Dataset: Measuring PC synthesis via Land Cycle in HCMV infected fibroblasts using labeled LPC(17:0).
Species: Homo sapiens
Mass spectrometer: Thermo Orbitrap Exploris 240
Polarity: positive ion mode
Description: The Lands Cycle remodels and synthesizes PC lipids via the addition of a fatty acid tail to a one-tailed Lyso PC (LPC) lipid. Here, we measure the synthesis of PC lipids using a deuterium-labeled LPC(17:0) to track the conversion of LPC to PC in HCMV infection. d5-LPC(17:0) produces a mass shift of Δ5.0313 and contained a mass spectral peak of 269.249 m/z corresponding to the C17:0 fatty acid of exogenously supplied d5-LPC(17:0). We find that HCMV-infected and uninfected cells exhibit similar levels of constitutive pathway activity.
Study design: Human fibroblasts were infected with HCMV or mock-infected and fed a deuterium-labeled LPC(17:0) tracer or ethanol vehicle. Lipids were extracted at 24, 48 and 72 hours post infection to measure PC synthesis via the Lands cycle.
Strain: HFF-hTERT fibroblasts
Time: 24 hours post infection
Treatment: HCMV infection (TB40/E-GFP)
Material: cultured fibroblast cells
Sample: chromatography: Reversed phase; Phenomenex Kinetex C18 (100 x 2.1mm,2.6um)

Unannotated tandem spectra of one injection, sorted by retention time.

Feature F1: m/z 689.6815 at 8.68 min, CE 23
102.1277 96
103.0794 19
107.0219 19
107.9667 44
138.8886 19
363.1828 52
377.1986 29
378.0392 19
382.1606 20
605.5114 100
632.1348 18

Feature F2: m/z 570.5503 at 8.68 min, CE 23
71.0855 1
81.0699 1
83.0855 1
85.1012 1
95.0856 1
97.1011 1
109.1010 1
123.1168 1
137.1322 1
239.2367 1
253.2527 1
570.5498 100

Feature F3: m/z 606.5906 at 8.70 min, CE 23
605.5093 1
606.5144 100

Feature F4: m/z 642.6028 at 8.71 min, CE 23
102.1273 53
270.1143 48
306.9407 40
339.2882 42
356.2841 66
357.2812 67
370.3004 76
371.2960 54
398.3325 51
415.1764 38
426.3662 66
453.3945 48
454.3949 56
468.3893 39
482.4284 100
521.6019 40
528.1802 41
608.5289 47

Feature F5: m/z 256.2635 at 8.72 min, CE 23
256.2632 100

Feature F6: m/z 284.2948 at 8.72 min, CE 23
284.2947 100

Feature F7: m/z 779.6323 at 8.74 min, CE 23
184.0732 100
655.6190 7
779.6254 30

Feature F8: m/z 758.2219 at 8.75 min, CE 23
88.0542 2
149.0451 9
167.0553 6
184.0733 100
221.0844 11
225.0435 8
239.0950 14
281.0511 21
295.1042 5
299.0619 56
300.0620 2
339.2901 9
341.0181 7
355.0699 28
359.0285 22
367.3211 10
381.3354 15
392.2932 4
395.3517 12
415.0363 26
420.3239 3
429.0883 39
469.8951 2
475.0037 4
483.6820 2
503.1069 34
597.6392 3
600.6100 2
758.2224 5

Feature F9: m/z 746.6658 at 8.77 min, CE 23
102.1278 2
184.0733 100
605.5500 3

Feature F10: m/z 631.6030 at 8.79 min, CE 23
631.5261 100

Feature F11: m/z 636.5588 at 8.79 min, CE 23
264.2689 1
354.3368 1
366.3021 1
380.3534 1
636.5576 100

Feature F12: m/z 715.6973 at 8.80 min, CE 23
102.1276 100
215.0459 19
631.5290 24
656.1362 17
